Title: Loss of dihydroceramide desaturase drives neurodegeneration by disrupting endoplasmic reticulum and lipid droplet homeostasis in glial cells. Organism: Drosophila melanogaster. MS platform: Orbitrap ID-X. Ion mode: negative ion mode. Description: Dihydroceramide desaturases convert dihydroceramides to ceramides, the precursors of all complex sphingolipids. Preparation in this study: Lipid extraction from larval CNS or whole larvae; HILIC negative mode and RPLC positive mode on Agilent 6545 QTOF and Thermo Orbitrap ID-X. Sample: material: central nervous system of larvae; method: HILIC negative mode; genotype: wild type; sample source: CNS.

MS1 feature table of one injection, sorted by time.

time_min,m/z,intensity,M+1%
9.87,76.970,4.0e3,-
9.87,159.031,3.6e3,-
9.87,142.041,3.0e3,-
9.87,171.103,2.9e3,-
9.87,112.040,2.8e3,-
9.87,139.051,2.7e3,-
9.87,122.025,2.7e3,-
9.87,127.897,2.1e3,-
9.87,156.057,2.0e3,-
9.87,187.097,1.9e3,-
9.87,414.859,1.9e3,-
9.87,350.913,1.8e3,-
9.90,255.229,9.0e3,-
9.90,144.975,5.5e3,-
9.90,133.041,3.6e3,-
9.90,127.051,3.3e3,-
9.90,148.052,3.3e3,-
9.90,86.974,3.0e3,-
9.90,394.872,2.9e3,-
9.90,115.040,2.6e3,-
9.90,143.035,2.5e3,-
9.90,144.066,2.2e3,-
9.90,214.933,2.2e3,-
9.90,196.867,2.0e3,-
9.90,358.906,1.8e3,-
9.93,138.031,5.0e3,-
9.93,107.934,4.1e3,-
9.93,124.040,3.5e3,-
9.93,123.056,2.7e3,-
9.93,129.038,2.2e3,-
9.93,212.913,2.0e3,-
9.93,122.036,2.0e3,-
9.93,87.003,2.0e3,-
9.93,135.056,1.9e3,-
9.93,156.041,1.9e3,-
9.96,130.051,4.3e3,-
9.96,164.072,3.8e3,-
9.96,175.960,3.6e3,-
9.96,162.982,3.5e3,-
9.96,115.051,2.3e3,-
9.96,162.031,2.2e3,-
9.96,162.067,2.2e3,-
9.96,155.036,1.9e3,-
9.96,153.030,1.7e3,-
9.96,410.850,1.7e3,-
10.00,75.009,4.6e3,-
10.00,196.976,3.0e3,-
10.00,86.025,2.7e3,-
10.00,93.034,2.3e3,-
10.03,102.020,5.2e3,-
10.03,138.031,4.9e3,-
10.03,94.013,4.7e3,-
10.03,317.860,2.9e3,-
10.03,120.057,2.7e3,-
10.03,98.967,2.7e3,-
10.03,125.024,2.3e3,-
10.03,99.926,1.8e3,-
10.06,143.036,2.2e3,-
10.06,117.928,1.8e3,-
10.06,136.077,1.8e3,-
10.09,98.025,2.2e4,5
10.09,111.056,2.8e3,-
10.09,146.036,2.2e3,-
10.09,144.066,2.0e3,-
10.12,255.229,8.8e3,-
10.12,327.840,6.1e3,-
10.12,130.051,3.8e3,-
10.12,74.994,3.7e3,-
10.12,144.020,3.5e3,-
10.12,274.882,3.1e3,-
10.12,150.056,2.1e3,-
10.16,194.906,6.7e3,-
10.16,142.051,5.4e3,-
10.16,138.031,4.6e3,-
10.16,176.961,4.4e3,-
10.16,125.036,3.9e3,-
10.16,133.041,3.8e3,-
10.16,117.019,3.6e3,-
10.16,118.041,3.1e3,-
10.16,99.926,2.7e3,-
10.16,107.050,2.3e3,-
10.16,110.036,2.0e3,-
10.16,85.004,1.9e3,-
10.16,160.015,1.9e3,-
10.19,90.010,1.6e4,-
10.19,372.890,5.4e3,-
10.19,94.990,3.2e3,-
10.19,132.057,3.0e3,-
10.19,216.934,2.9e3,-
10.19,162.031,2.4e3,-
10.19,350.913,2.3e3,-
10.19,165.030,2.1e3,-
10.19,101.061,1.9e3,-
10.19,115.076,1.9e3,-
10.19,351.925,1.8e3,-
10.19,548.853,1.8e3,-
10.22,137.035,3.9e3,-
10.22,141.030,3.6e3,-
10.22,200.953,3.2e3,-
10.22,81.046,2.5e3,-
10.22,137.940,1.9e3,-
10.25,114.936,6.6e3,-
10.25,155.046,3.0e3,-
10.25,138.935,2.9e3,-
10.25,215.937,2.8e3,-
10.25,94.030,2.7e3,-
10.25,108.045,2.1e3,-
10.28,107.934,4.8e3,-
10.28,108.020,3.4e3,-
10.28,87.045,3.3e3,-
10.28,336.845,3.2e3,-
10.28,100.040,3.2e3,-
10.28,110.025,2.9e3,-
10.28,182.036,2.0e3,-
10.28,127.897,1.9e3,-
10.31,129.056,3.1e3,-
10.31,154.026,3.1e3,-
10.31,111.056,3.0e3,-
10.31,99.045,1.7e3,-
10.35,173.495,4.5e3,-
10.35,112.004,3.3e3,-
10.35,158.036,3.2e3,-
10.35,142.041,2.6e3,-
10.35,115.051,2.3e3,-
10.35,122.036,2.0e3,-
10.38,107.025,5.9e3,-
10.38,175.960,3.8e3,-
10.38,129.019,3.0e3,-
10.38,154.942,2.9e3,-
10.38,139.051,2.8e3,-
10.38,165.030,1.9e3,-
10.38,123.020,1.8e3,-
10.41,111.020,5.1e3,-
10.41,135.945,4.0e3,-
10.41,76.970,3.3e3,-
10.41,123.056,2.8e3,-
10.41,110.025,2.7e3,-
10.41,93.035,2.7e3,-
10.41,724.832,2.2e3,-
10.41,143.071,1.8e3,-
10.44,130.051,4.7e3,-
10.44,129.055,3.2e3,-
10.44,86.025,3.0e3,-
10.44,171.102,2.7e3,-
10.44,158.036,2.6e3,-
10.44,194.869,2.6e3,-
10.44,107.050,2.4e3,-
10.44,350.913,2.4e3,-
10.44,129.039,2.1e3,-
10.44,104.035,1.7e3,-
10.47,98.025,2.1e4,-
10.47,94.013,4.8e3,-
10.47,93.019,4.3e3,-
10.47,138.031,3.8e3,-
10.47,85.029,2.7e3,-
10.47,108.020,2.7e3,-
10.47,136.040,2.7e3,-
10.47,117.046,1.9e3,-
10.51,118.942,5.2e3,-
10.51,142.051,4.8e3,-
10.51,120.057,3.2e3,-
10.51,113.024,1.9e3,-
10.51,158.925,1.8e3,-
10.54,94.991,2.7e3,-
10.60,127.051,3.3e3,-
10.60,138.935,3.0e3,-
10.60,105.046,2.7e3,-
10.60,93.035,2.5e3,-
10.60,164.046,2.3e3,-
10.60,132.057,2.3e3,-
10.63,114.936,6.4e3,-
10.63,125.900,6.1e3,-
10.63,96.009,4.4e3,-
10.63,141.030,4.3e3,-
10.63,106.041,4.2e3,-
10.63,111.056,3.5e3,-
10.63,76.970,3.3e3,-
10.63,85.029,3.3e3,-
10.63,122.025,3.0e3,-
10.63,87.045,2.8e3,-
10.63,103.015,2.7e3,-
10.63,94.030,2.6e3,-
10.63,127.897,2.1e3,-
10.67,113.036,2.0e4,-
10.67,114.056,6.7e3,-
10.67,132.020,6.4e3,-
10.67,78.958,5.4e3,-
10.67,144.057,3.4e3,-
10.67,86.025,3.1e3,-
10.67,129.019,2.8e3,-
10.67,98.967,2.8e3,-
10.67,147.030,2.6e3,-
10.67,196.867,2.4e3,-
10.67,127.015,2.3e3,-
10.67,146.036,2.2e3,-
10.67,171.139,2.0e3,-
10.67,156.041,1.8e3,-
10.67,143.071,1.7e3,-
10.70,526.886,8.9e3,-
10.70,102.056,4.6e3,-
10.70,176.961,4.6e3,-
10.70,118.041,3.9e3,-
10.70,125.036,3.5e3,-
10.70,120.057,3.1e3,-
10.70,115.076,1.8e3,-
10.70,135.020,1.8e3,-
10.73,129.056,3.9e3,-
10.73,162.031,3.5e3,-
10.73,155.046,3.1e3,-
10.73,107.050,3.0e3,-
10.73,145.098,2.7e3,-
10.73,81.046,2.5e3,-
10.73,162.067,2.1e3,-
10.76,255.229,8.9e3,-
10.76,194.906,7.8e3,-
10.76,99.926,4.0e3,-
10.76,127.051,3.5e3,-
10.76,144.020,3.2e3,-
10.76,93.034,2.9e3,-
10.76,143.035,2.7e3,-
10.76,157.087,2.2e3,-
10.76,724.831,2.1e3,-
10.80,283.259,3.5e3,-
10.80,154.026,2.7e3,-
10.80,200.953,2.1e3,-
10.80,73.029,1.7e3,-
10.83,99.019,7.8e3,-
10.83,125.900,6.0e3,-
10.83,117.019,4.3e3,-
10.83,171.103,3.1e3,-
10.83,98.967,3.1e3,-
10.83,194.869,2.4e3,-
10.83,388.868,2.3e3,-
10.83,156.057,2.2e3,-
10.83,350.913,2.0e3,-
10.86,255.229,8.8e3,-
10.86,95.980,5.7e3,-
10.86,176.961,4.8e3,-
10.86,133.041,4.4e3,-
10.86,76.970,3.7e3,-
10.86,116.934,3.3e3,-
10.86,147.030,3.2e3,-
10.86,94.030,2.7e3,-
10.86,94.993,2.3e3,-
10.86,196.926,1.8e3,-
10.86,149.035,1.8e3,-
10.89,173.101,7.3e3,-
10.89,157.123,4.9e3,-
10.89,129.056,3.6e3,-
10.89,144.020,3.3e3,-
10.89,212.835,2.9e3,-
10.89,93.034,2.3e3,-
10.89,155.036,2.0e3,-
10.89,160.051,1.9e3,-
10.89,158.047,1.7e3,-
10.92,134.047,1.2e4,-
10.92,131.081,5.5e3,-
10.92,525.034,3.9e3,-
10.92,129.019,3.3e3,-
10.92,107.050,2.7e3,-
10.92,170.036,2.3e3,-
10.92,108.045,2.0e3,-
10.92,127.897,1.9e3,-
10.92,125.024,1.9e3,-
10.96,173.102,1.2e4,-
10.96,157.052,1.1e4,-
10.96,109.041,5.6e3,-
10.96,107.025,5.3e3,-
10.96,371.050,4.3e3,-
10.96,178.060,4.0e3,-
10.96,547.015,2.5e3,-
10.96,81.046,2.4e3,-
10.96,393.033,2.3e3,-
10.96,110.036,2.0e3,-
10.96,113.024,1.7e3,-
10.99,111.056,3.7e3,-
10.99,156.078,2.9e3,-
10.99,195.086,2.4e3,-
11.02,98.025,2.2e4,-
11.02,89.024,1.7e4,-
11.02,78.959,6.6e3,-
11.02,112.004,3.6e3,-
11.02,155.046,3.1e3,-
11.02,136.040,3.0e3,-
11.02,154.942,3.0e3,-
11.02,123.056,2.8e3,-
11.02,122.025,2.6e3,-
11.02,547.016,2.5e3,-
11.02,144.030,1.9e3,-
11.02,72.993,1.8e3,-
11.02,84.020,1.7e3,-
11.05,173.495,4.6e3,-
11.05,124.040,4.2e3,-
11.05,76.970,3.7e3,-
11.05,120.057,3.5e3,-
11.05,127.897,2.8e3,-
11.05,115.051,2.8e3,-
11.05,158.950,2.6e3,-
11.05,139.051,2.4e3,-
11.05,176.046,1.8e3,-
11.09,88.004,4.8e3,-
11.09,130.051,4.6e3,-
11.09,111.056,4.1e3,-
11.09,158.036,3.7e3,-
11.09,100.040,3.6e3,-
11.09,112.040,3.5e3,-
11.09,127.051,3.3e3,-
11.09,99.926,3.3e3,-
11.09,85.029,3.1e3,-
11.09,132.057,2.8e3,-
11.09,160.025,2.7e3,-
11.09,143.035,2.7e3,-
11.09,153.030,2.3e3,-
11.09,143.108,2.2e3,-
11.09,143.071,2.1e3,-
11.09,135.056,2.1e3,-
11.09,724.833,1.7e3,-
11.12,141.021,1.3e4,-
11.12,135.045,9.9e3,-
11.12,111.020,6.2e3,-
11.12,96.009,5.1e3,-
11.12,110.025,3.5e3,-
11.12,162.982,3.4e3,-
11.12,162.031,3.4e3,-
11.12,141.030,3.3e3,-
11.12,122.036,2.6e3,-
11.12,154.026,2.5e3,-
11.12,147.056,1.8e3,-
11.15,159.031,5.6e3,-
11.15,142.051,5.5e3,-
11.15,135.945,4.2e3,-
11.15,148.052,3.9e3,-
11.15,94.993,2.8e3,-
11.15,107.050,2.1e3,-
11.15,151.051,2.0e3,-
11.15,156.041,1.9e3,-
11.18,107.934,5.0e3,-
11.18,137.035,4.6e3,-
11.18,112.004,4.2e3,-
11.18,164.072,4.2e3,-
11.18,158.036,3.5e3,-
11.18,142.041,3.2e3,-
11.18,138.935,3.1e3,-
11.18,199.170,2.3e3,-
11.18,134.036,2.0e3,-
11.18,131.036,1.8e3,-
11.22,157.052,1.2e4,10
11.22,78.959,6.5e3,-
11.22,98.023,3.6e3,-
11.22,155.046,2.8e3,-
11.22,196.867,2.4e3,-
11.25,125.036,3.6e3,-
11.25,139.051,3.2e3,-
11.25,123.056,3.1e3,-
11.25,160.015,2.2e3,-
11.25,350.913,1.8e3,-
11.28,99.019,7.7e3,-
11.28,74.994,4.3e3,-
11.28,130.051,4.3e3,-
11.28,230.914,4.2e3,-
11.28,154.942,3.3e3,-
11.28,112.040,3.1e3,-
11.28,374.879,3.0e3,-
11.28,165.030,2.7e3,-
11.28,105.046,2.6e3,-
11.28,81.046,2.5e3,-
11.28,110.036,2.3e3,-
11.28,115.051,2.3e3,-
11.28,137.940,2.2e3,-
11.28,158.082,2.2e3,-
11.28,150.989,2.1e3,-
11.28,414.859,2.1e3,-
11.28,166.957,2.0e3,-
11.28,90.970,1.9e3,-
11.28,117.046,1.8e3,-
11.28,133.052,1.7e3,-
11.28,143.036,1.7e3,-
11.31,90.971,9.9e3,-
11.31,125.900,5.1e3,-
11.31,86.025,2.7e3,-
11.31,170.997,2.2e3,-
11.31,150.056,2.2e3,-
11.34,108.020,3.7e3,-
11.34,93.035,2.8e3,-
11.34,103.015,2.7e3,-
11.34,87.003,1.7e3,-
11.38,113.036,1.9e4,-
11.38,175.960,4.1e3,-
11.38,136.040,3.4e3,-
11.38,94.993,3.3e3,-
11.38,139.051,3.2e3,-
11.38,116.934,2.9e3,-
11.38,107.050,2.7e3,-
11.38,115.076,2.0e3,-
11.41,76.970,3.5e3,-
11.41,162.982,2.9e3,-
11.41,141.030,2.8e3,-
11.41,143.108,2.2e3,-
11.41,73.029,2.1e3,-
11.41,146.025,2.0e3,-
